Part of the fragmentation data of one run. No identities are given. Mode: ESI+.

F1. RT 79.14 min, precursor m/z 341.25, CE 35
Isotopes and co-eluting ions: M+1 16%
[247.303,3]
[323.351,100]

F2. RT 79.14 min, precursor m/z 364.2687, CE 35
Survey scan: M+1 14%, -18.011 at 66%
[106.978,8]
[134.945,14]
[137.124,10]
[155.057,6]
[185.188,9]
[193.223,9]
[202.937,13]
[237.150,5]
[281.274,5]
[305.213,13]
[323.068,12]
[329.392,8]
[346.078,100]
[347.034,36]

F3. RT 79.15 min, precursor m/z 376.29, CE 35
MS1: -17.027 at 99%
[152.972,2]
[207.059,10]
[235.289,10]
[262.110,5]
[263.257,12]
[314.098,12]
[334.877,14]
[341.266,52]
[344.838,5]
[359.174,100]

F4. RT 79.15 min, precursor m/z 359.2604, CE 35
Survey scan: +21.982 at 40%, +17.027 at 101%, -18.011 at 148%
[166.974,2]
[233.142,3]
[251.214,16]
[265.323,6]
[310.210,6]
[341.262,100]

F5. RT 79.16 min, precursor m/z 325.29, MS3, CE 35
[94.980,7]
[123.050,7]
[142.997,9]
[156.973,9]
[165.010,7]
[183.014,12]
[185.070,8]
[211.032,9]
[225.144,17]
[237.183,7]
[243.222,6]
[247.320,56]
[279.318,7]
[307.314,100]

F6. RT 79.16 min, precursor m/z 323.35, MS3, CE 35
[121.182,8]
[135.313,10]
[143.052,26]
[149.012,11]
[183.291,10]
[197.042,27]
[205.350,14]
[217.219,28]
[241.436,22]
[245.133,19]
[247.113,22]
[267.232,10]
[295.188,8]
[305.213,100]

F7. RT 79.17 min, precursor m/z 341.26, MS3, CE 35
[105.651,10]
[135.048,17]
[149.042,4]
[157.306,8]
[158.908,11]
[161.220,23]
[202.729,7]
[211.209,5]
[213.381,5]
[233.189,17]
[247.390,10]
[251.308,12]
[296.823,5]
[323.253,100]

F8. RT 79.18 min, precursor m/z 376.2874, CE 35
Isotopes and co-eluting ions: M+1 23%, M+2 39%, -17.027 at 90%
[126.136,5]
[150.052,10]
[199.190,8]
[243.065,17]
[248.307,20]
[266.147,27]
[274.076,7]
[275.039,9]
[280.328,25]
[285.691,14]
[313.243,8]
[341.391,43]
[345.314,9]
[359.046,100]

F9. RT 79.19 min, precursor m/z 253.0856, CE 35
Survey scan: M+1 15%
[109.997,8]
[150.976,83]
[154.982,5]
[165.186,8]
[178.895,5]
[183.232,7]
[194.997,8]
[197.188,9]
[199.223,5]
[207.094,12]
[217.130,29]
[225.127,16]
[234.990,100]
[238.164,10]

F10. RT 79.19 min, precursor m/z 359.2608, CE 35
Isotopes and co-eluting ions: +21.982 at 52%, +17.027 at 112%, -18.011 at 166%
[137.069,3]
[247.205,6]
[265.323,7]
[315.175,3]
[323.212,3]
[341.276,100]

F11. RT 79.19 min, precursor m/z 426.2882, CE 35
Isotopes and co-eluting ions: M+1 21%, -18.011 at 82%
[132.847,13]
[187.888,17]
[245.224,17]
[311.792,34]
[338.310,18]
[342.257,16]
[352.042,21]
[354.374,14]
[377.318,39]
[385.355,26]
[391.429,15]
[408.301,100]
[409.324,26]
[410.267,12]

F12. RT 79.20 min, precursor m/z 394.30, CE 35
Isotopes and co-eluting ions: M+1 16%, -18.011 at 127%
[172.993,20]
[175.131,11]
[177.165,8]
[218.995,31]
[229.107,22]
[254.190,12]
[279.291,35]
[320.133,16]
[323.058,25]
[341.295,100]
[344.816,67]
[358.409,20]
[376.058,12]
[377.311,56]

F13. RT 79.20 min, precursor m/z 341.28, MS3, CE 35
[109.067,6]
[142.997,5]
[227.108,6]
[247.267,5]
[251.227,39]
[252.224,41]
[256.133,7]
[285.136,4]
[299.257,4]
[323.334,100]

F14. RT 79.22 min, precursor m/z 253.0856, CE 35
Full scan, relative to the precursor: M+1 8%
[97.025,7]
[107.006,8]
[128.927,16]
[134.840,5]
[150.979,60]
[153.012,7]
[168.954,5]
[197.166,22]
[207.210,14]
[211.089,20]
[217.216,27]
[225.108,18]
[235.192,100]
[239.276,5]

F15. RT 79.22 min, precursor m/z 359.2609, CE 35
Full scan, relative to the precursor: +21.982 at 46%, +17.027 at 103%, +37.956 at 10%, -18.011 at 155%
[247.223,2]
[299.314,5]
[315.176,2]
[341.249,100]
[342.008,3]

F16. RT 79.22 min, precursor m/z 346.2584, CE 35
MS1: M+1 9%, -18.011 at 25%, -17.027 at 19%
[127.033,15]
[160.203,11]
[190.969,35]
[197.108,26]
[235.167,16]
[241.213,13]
[247.179,19]
[267.153,13]
[275.305,36]
[279.322,16]
[297.358,33]
[314.883,10]
[328.205,100]
[329.208,90]

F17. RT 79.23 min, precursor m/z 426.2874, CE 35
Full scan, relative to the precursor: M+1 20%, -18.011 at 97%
[171.048,12]
[222.890,13]
[294.083,12]
[314.106,12]
[336.241,29]
[336.882,9]
[367.249,9]
[381.224,16]
[384.952,13]
[389.885,9]
[397.939,12]
[407.773,100]
[408.409,36]
[409.396,32]

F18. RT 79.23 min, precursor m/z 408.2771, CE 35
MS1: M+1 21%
[185.088,14]
[223.152,26]
[227.139,17]
[285.244,24]
[323.347,100]
[328.778,16]
[330.045,13]
[341.241,82]
[343.337,22]
[355.366,51]
[356.925,31]
[359.025,72]
[380.966,16]
[389.840,67]

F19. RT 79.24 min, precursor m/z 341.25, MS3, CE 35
[107.002,10]
[147.141,10]
[150.839,15]
[155.057,14]
[187.141,10]
[195.356,9]
[218.951,6]
[233.273,14]
[251.138,12]
[267.356,6]
[285.162,11]
[297.335,12]
[299.048,9]
[323.138,100]

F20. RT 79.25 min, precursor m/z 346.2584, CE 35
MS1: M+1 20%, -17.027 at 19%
[191.052,19]
[251.195,8]
[257.209,7]
[279.287,7]
[293.267,39]
[297.116,19]
[302.094,9]
[305.018,12]
[310.182,14]
[311.265,21]
[315.064,8]
[318.708,10]
[328.237,100]
[329.142,18]

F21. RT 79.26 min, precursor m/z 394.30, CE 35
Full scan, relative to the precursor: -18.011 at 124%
[163.179,19]
[168.884,13]
[194.854,14]
[206.908,25]
[283.043,55]
[296.871,29]
[306.198,13]
[310.838,22]
[328.217,24]
[341.338,35]
[349.287,28]
[363.769,19]
[376.126,100]
[377.309,85]

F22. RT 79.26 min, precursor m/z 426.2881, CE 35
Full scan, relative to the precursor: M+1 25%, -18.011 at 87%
[139.142,29]
[198.995,26]
[257.086,19]
[337.198,19]
[350.945,38]
[352.087,51]
[364.397,23]
[373.329,33]
[377.348,61]
[379.256,63]
[407.848,58]
[409.245,100]

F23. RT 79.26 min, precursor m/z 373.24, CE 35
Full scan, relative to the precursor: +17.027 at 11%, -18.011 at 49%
[161.088,9]
[200.804,3]
[261.280,4]
[265.177,3]
[283.328,100]
[284.219,11]
[299.317,3]
[312.933,6]
[337.256,6]
[343.124,4]
[344.230,3]
[355.227,30]
[358.257,31]
[359.377,5]

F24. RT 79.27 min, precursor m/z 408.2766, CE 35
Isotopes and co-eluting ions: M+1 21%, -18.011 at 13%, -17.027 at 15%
[185.172,12]
[225.277,9]
[241.278,10]
[258.248,14]
[263.206,8]
[265.217,15]
[285.152,9]
[323.304,61]
[337.176,12]
[341.385,25]
[358.874,12]
[372.978,26]
[390.346,100]
[391.180,30]

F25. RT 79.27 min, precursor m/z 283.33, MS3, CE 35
[84.713,47]
[94.716,81]
[96.987,34]
[109.030,65]
[110.295,32]
[111.071,38]
[135.046,15]
[138.988,28]
[219.165,28]
[273.688,52]
[274.337,100]

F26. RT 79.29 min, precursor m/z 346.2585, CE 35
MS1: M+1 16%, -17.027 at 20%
[165.080,12]
[190.996,18]
[211.099,17]
[258.972,10]
[275.112,22]
[279.278,18]
[293.286,18]
[297.209,31]
[311.294,11]
[315.153,17]
[326.982,15]
[328.224,100]
[329.007,14]
[337.804,13]

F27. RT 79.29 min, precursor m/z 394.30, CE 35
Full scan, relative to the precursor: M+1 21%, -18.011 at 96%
[171.105,14]
[191.157,28]
[211.186,26]
[240.243,24]
[253.157,16]
[275.273,32]
[323.158,24]
[331.375,16]
[341.371,90]
[349.237,34]
[363.037,24]
[374.813,22]
[376.071,93]
[377.257,100]

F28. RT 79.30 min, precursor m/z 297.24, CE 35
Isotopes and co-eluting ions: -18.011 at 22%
[225.143,2]
[239.215,3]
[243.139,5]
[261.151,9]
[279.199,100]

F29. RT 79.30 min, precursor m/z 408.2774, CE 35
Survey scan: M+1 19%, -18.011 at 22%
[122.899,15]
[143.114,22]
[257.123,30]
[265.264,20]
[281.140,14]
[323.281,69]
[337.257,35]
[341.382,61]
[355.205,47]
[359.331,21]
[362.326,22]
[372.997,32]
[390.411,100]
[391.158,33]

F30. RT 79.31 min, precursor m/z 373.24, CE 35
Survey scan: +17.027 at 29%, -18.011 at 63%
[215.221,4]
[238.852,4]
[265.115,6]
[279.274,12]
[282.279,3]
[283.339,100]
[312.099,3]
[337.248,5]
[340.248,4]
[343.219,23]
[352.802,8]
[355.242,32]
[358.227,65]
[359.040,13]

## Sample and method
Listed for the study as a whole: food metagenome, blank sample
Mass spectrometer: LTQ-FT (Thermo Fisher Scientific)
Run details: organism: food metagenome; food: Lactic acid bacteria beverages
Study: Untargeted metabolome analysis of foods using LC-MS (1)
